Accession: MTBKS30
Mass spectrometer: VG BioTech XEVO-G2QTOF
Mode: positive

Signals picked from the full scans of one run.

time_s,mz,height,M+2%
635,94.043,1.4e2,-
635,91.503,2.2e2,-
635,160.981,2.0e2,-
635,142.123,1.9e2,-
636,149.932,1.4e2,-
637,255.231,1.7e2,-
637,174.958,1.6e2,-
637,147.929,2.0e2,-
637,149.927,1.6e2,-
637,99.511,1.4e2,-
637,224.170,2.2e2,-
638,190.961,1.3e2,-
638,224.160,3.4e2,-
638,112.517,3.4e2,-
638,85.076,2.1e2,-
638,281.254,1.5e2,-
639,188.955,2.2e2,-
639,149.929,1.7e2,-
639,147.932,1.7e2,-
639,199.169,1.2e2,-
639,182.961,1.9e2,-
639,160.981,1.3e2,-
639,223.987,3.0e2,-
639,255.234,2.2e2,-
639,178.993,1.2e2,-
640,171.148,1.6e2,-
640,110.021,1.8e2,-
640,284.267,1.7e2,-
640,186.979,3.6e2,-
640,286.903,1.3e2,-
641,99.512,1.3e2,-
641,141.983,3.5e2,-
641,284.911,2.9e2,-
641,199.169,1.3e2,-
641,195.996,1.4e2,-
642,142.124,2.1e2,-
642,185.986,1.2e2,-
642,174.956,1.2e2,-
642,156.990,2.9e2,-
642,91.503,2.8e2,-
643,188.958,2.4e2,-
643,149.933,1.5e2,-
643,286.904,2.1e2,-
643,110.021,1.9e2,-
644,223.991,2.8e2,-
644,111.521,4.5e2,-
644,153.125,1.5e2,-
644,265.252,1.4e2,-
644,140.994,1.8e2,-
644,128.108,1.7e2,-
644,132.530,1.3e2,-
644,131.532,4.3e2,-
644,112.520,3.4e2,-
644,284.909,3.0e2,-
645,184.980,4.4e2,-
645,90.503,3.8e2,-
645,142.123,3.6e2,-
645,284.914,2.0e2,-
645,160.984,1.6e2,-
646,140.998,2.3e2,-
646,111.519,4.0e2,-
647,223.986,2.6e2,-
647,449.101,1.2e2,-
648,163.039,2.9e2,-
648,188.954,1.5e2,-
648,153.127,1.7e2,-
648,255.230,3.1e2,-
648,171.150,1.4e2,-
648,607.258,1.4e2,-
649,524.370,2.6e2,-
649,256.236,1.4e2,-
649,149.026,1.4e2,-
649,767.495,1.2e2,-
649,226.174,1.3e2,-
650,445.289,1.7e2,-
650,353.086,1.3e2,-
650,199.176,1.3e2,-
650,227.200,2.6e2,-
650,377.320,1.8e2,-
650,184.985,1.5e2,-
651,265.256,2.6e2,-
651,284.911,1.7e2,-
651,182.959,1.2e2,-
651,767.479,2.2e2,-
651,526.419,1.9e2,-
651,408.367,1.5e2,-
651,275.256,1.2e2,-
652,449.110,2.0e2,-
652,279.222,1.9e2,-
652,571.598,4.8e2,-
652,381.077,4.2e2,-
652,101.068,3.4e2,-
652,584.612,1.8e2,-
652,599.399,1.6e2,-
652,97.100,1.6e2,-
653,570.610,3.1e2,-
653,111.520,2.1e2,-
653,285.274,1.8e2,-
653,263.237,1.5e2,-
653,102.124,1.5e2,-
653,382.247,1.3e2,-
653,482.402,3.9e2,-
653,509.400,2.0e2,-
653,504.330,1.7e2,-
653,199.167,1.6e2,-
654,128.108,3.7e2,-
654,249.255,3.5e2,-
654,445.120,2.3e2,-
654,110.022,2.3e2,-
654,213.223,2.0e2,-
654,237.225,1.7e2,-
654,439.383,1.4e2,-
654,130.158,2.3e2,-
654,614.484,2.2e2,-
654,570.448,2.1e2,-
654,723.475,2.1e2,-
654,282.276,1.7e2,-
654,724.469,1.5e2,-
655,415.276,4.0e2,-
655,297.235,3.4e2,-
655,614.500,2.3e2,-
655,137.131,2.0e2,-
655,548.358,1.8e2,-
655,371.263,1.7e2,-
655,109.520,1.5e2,-
655,333.292,1.3e2,-
655,279.231,4.3e2,-
655,465.379,3.8e2,-
655,422.386,2.9e2,-
655,153.125,2.5e2,-
655,411.211,2.3e2,-
655,422.351,1.5e2,-
655,767.506,1.4e2,-
655,509.411,1.3e2,-
655,510.450,1.2e2,-
655,184.988,1.2e2,-
657,482.409,3.5e2,-
657,381.242,3.4e2,-
657,383.260,2.8e2,-
657,241.217,2.3e2,-
657,109.102,2.0e2,-
657,315.196,2.0e2,-
657,570.466,2.0e2,-
657,187.126,1.9e2,-
657,317.209,1.8e2,-
657,254.150,1.6e2,-
657,291.194,1.6e2,-
658,110.019,4.8e2,-
658,297.242,4.7e2,-
658,223.988,3.1e2,-
658,635.420,3.0e2,-
658,633.424,2.5e2,-
658,163.110,2.2e2,-
658,504.339,1.9e2,-
658,600.423,1.5e2,-
658,621.405,1.4e2,-
658,526.432,4.4e2,-
658,549.176,2.8e2,-
658,153.136,2.8e2,-
658,269.250,2.1e2,-
658,378.329,1.6e2,-
658,309.213,1.6e2,-
658,592.401,1.3e2,-
659,284.257,3.1e2,-
659,179.071,2.4e2,-
659,195.124,2.4e2,-
659,123.115,2.2e2,-
659,293.206,2.2e2,-
659,239.144,2.1e2,-
659,658.510,2.1e2,-
659,170.096,3.2e2,-
659,371.249,2.4e2,-
659,255.239,1.9e2,-
659,349.176,1.5e2,-
659,321.225,1.5e2,-
659,611.356,1.2e2,-
660,391.283,4.0e2,-
660,245.116,2.8e2,-
660,136.021,2.5e2,-
661,391.291,3.8e2,-
661,153.128,3.3e2,-
661,694.186,2.7e2,-
661,279.155,2.5e2,-
661,268.086,1.9e2,-
662,356.350,4.0e2,-
662,279.234,3.3e2,-
662,315.250,3.1e2,-
662,255.232,2.7e2,-
662,158.120,2.4e2,-
662,295.226,2.2e2,-
662,241.161,1.7e2,-
662,102.091,1.7e2,-
662,279.161,1.5e2,-
662,790.583,1.5e2,-
663,563.182,3.0e2,-
663,591.389,2.4e2,-
663,187.123,2.2e2,-
663,151.096,2.0e2,-
663,241.181,1.5e2,-
665,611.320,2.1e2,-
665,100.076,2.0e2,-
665,251.189,2.0e2,-
665,242.286,1.4e2,-
665,88.075,1.3e2,-
666,309.202,1.5e2,-
666,335.190,1.5e2,-
666,254.156,1.4e2,-
667,794.237,1.9e2,-
667,611.332,1.6e2,-
667,170.098,1.6e2,-
667,425.155,1.5e2,-
667,142.096,3.0e2,-
667,236.142,2.7e2,-
667,179.067,1.7e2,-
667,182.187,1.7e2,-
667,124.082,1.4e2,-
667,564.189,1.2e2,-
667,576.108,1.2e2,-
668,237.185,1.6e2,-
668,102.076,1.4e2,-
668,103.953,1.3e2,-
668,186.979,1.3e2,-
669,235.179,4.6e2,-
669,200.166,4.4e2,-
669,367.197,1.8e2,-
669,804.607,1.2e2,-
669,367.183,1.9e2,-
669,355.407,1.6e2,-
669,723.472,1.4e2,-
670,198.148,3.3e2,-
670,142.100,2.6e2,-
670,391.295,1.6e2,-
670,279.090,1.5e2,-
671,171.145,3.8e2,-
671,781.520,1.4e2,-
673,503.345,1.6e2,-
673,429.296,2.5e2,-
673,353.210,1.8e2,-
673,195.119,1.6e2,-
673,130.123,1.5e2,-
673,343.230,1.3e2,-
673,347.180,1.3e2,-
673,465.376,1.2e2,-
674,385.270,2.7e2,-
674,496.422,2.5e2,-
674,136.020,2.4e2,-
674,182.189,2.3e2,-
674,693.466,2.2e2,-
674,399.200,1.5e2,-
675,171.152,3.0e2,-
675,473.330,2.0e2,-
675,198.153,1.8e2,-
675,191.958,1.8e2,-
675,345.038,1.3e2,-
675,212.130,1.2e2,-
675,283.267,2.1e2,-
675,158.157,1.3e2,-
676,271.278,3.2e2,-
676,525.230,2.2e2,-
676,283.261,1.6e2,-
676,236.961,1.5e2,-
676,234.962,1.4e2,-
677,102.074,1.7e2,-
677,242.281,1.7e2,-
677,112.019,1.3e2,-
677,339.339,4.7e2,-
677,124.087,3.7e2,-
677,170.094,2.5e2,-
677,399.189,1.9e2,-
677,293.209,1.8e2,-
677,351.196,1.6e2,-
677,353.199,1.2e2,-
678,153.137,4.5e2,-
678,339.353,3.5e2,-
678,309.228,1.8e2,-
678,721.486,1.2e2,-
678,321.134,1.2e2,-
679,112.086,4.4e2,-
679,184.133,4.2e2,-
679,187.123,2.0e2,-
679,413.181,1.8e2,-
679,284.338,1.8e2,-
679,136.023,1.4e2,-
681,143.125,4.2e2,-
681,254.152,4.0e2,-
681,289.141,3.6e2,-
681,184.984,1.9e2,-
681,565.143,1.9e2,-
681,363.159,1.6e2,-
681,415.185,1.6e2,-
681,212.127,1.4e2,-
681,649.421,1.2e2,-
682,236.146,2.5e2,-
682,565.153,2.2e2,-
682,70.065,1.4e2,-
682,367.191,2.8e2,-
682,279.093,2.1e2,-
682,369.208,2.1e2,-
682,381.171,1.9e2,-
682,231.099,1.7e2,-
683,422.305,4.5e2,-
683,525.224,2.6e2,-
683,381.164,2.6e2,-
683,353.208,1.8e2,-
683,140.107,1.4e2,-
684,242.285,2.3e2,-
684,385.194,1.4e2,-
684,345.036,1.2e2,-
685,235.175,2.3e2,-
685,399.194,1.7e2,-
685,284.324,1.6e2,-
686,191.963,1.5e2,-
686,281.249,1.2e2,-
687,365.160,1.8e2,-
687,140.104,1.4e2,-
689,189.958,2.0e2,-
689,233.077,1.9e2,-
689,284.295,4.7e2,-
689,167.035,4.3e2,-
689,184.130,2.9e2,-
689,436.340,2.2e2,-
689,351.199,2.1e2,-
689,964.710,1.7e2,-
689,633.107,1.5e2,-
689,610.185,1.2e2,-
690,534.817,4.4e2,-
690,479.830,3.2e2,-
690,1030.678,1.7e2,-
690,524.360,1.4e2,-
691,854.544,4.3e2,-
691,556.325,3.0e2,-
691,200.131,2.1e2,-
691,234.965,1.9e2,-
691,143.128,1.6e2,-
691,413.157,1.4e2,-
691,142.099,1.4e2,-
691,102.072,1.2e2,-
692,788.616,3.1e2,-
692,491.289,2.9e2,-
692,856.583,1.8e2,-
692,503.337,1.6e2,-
692,543.373,1.2e2,-
692,86.078,1.2e2,-
693,744.604,2.7e2,-
693,480.322,2.3e2,-
693,236.144,2.2e2,-
693,371.313,2.2e2,-
693,233.082,1.8e2,-
693,523.845,1.7e2,-
693,513.297,1.7e2,-
693,242.281,1.6e2,-
693,811.571,1.4e2,-
694,240.156,4.0e2,-
694,679.462,3.0e2,-
694,490.783,2.6e2,-
694,832.638,2.2e2,-
694,1029.678,2.1e2,-
694,920.684,1.9e2,-
694,768.518,1.6e2,-
694,480.339,1.5e2,-
695,985.631,4.7e2,-
695,656.533,4.2e2,-
695,678.452,3.8e2,-
695,590.422,3.6e2,-
695,744.572,3.2e2,-
695,234.961,2.3e2,-
695,535.320,2.1e2,-
695,200.128,2.1e2,-
695,789.612,1.6e2,-
695,987.628,1.3e2,-
695,246.116,1.2e2,-
697,365.167,3.0e2,-
697,171.146,2.5e2,-
697,236.960,2.1e2,-
697,832.627,1.8e2,-
697,251.185,1.7e2,-
697,231.095,1.5e2,-
697,187.128,1.4e2,-
697,363.145,1.4e2,-
697,413.181,1.4e2,-
697,459.310,1.4e2,-
697,235.185,1.2e2,-
698,545.398,3.8e2,-
698,419.374,2.1e2,-
698,613.504,2.0e2,-
698,767.489,1.4e2,-
699,136.023,2.8e2,-
699,767.510,2.6e2,-
699,569.477,2.0e2,-
699,363.161,2.0e2,-
699,480.431,1.8e2,-
699,490.791,3.1e2,-
699,409.169,2.6e2,-
699,523.853,1.2e2,-
700,942.630,3.2e2,-
700,785.450,2.9e2,-
700,985.646,2.9e2,-
700,369.196,1.3e2,-
701,143.125,3.1e2,-
701,468.281,2.3e2,-
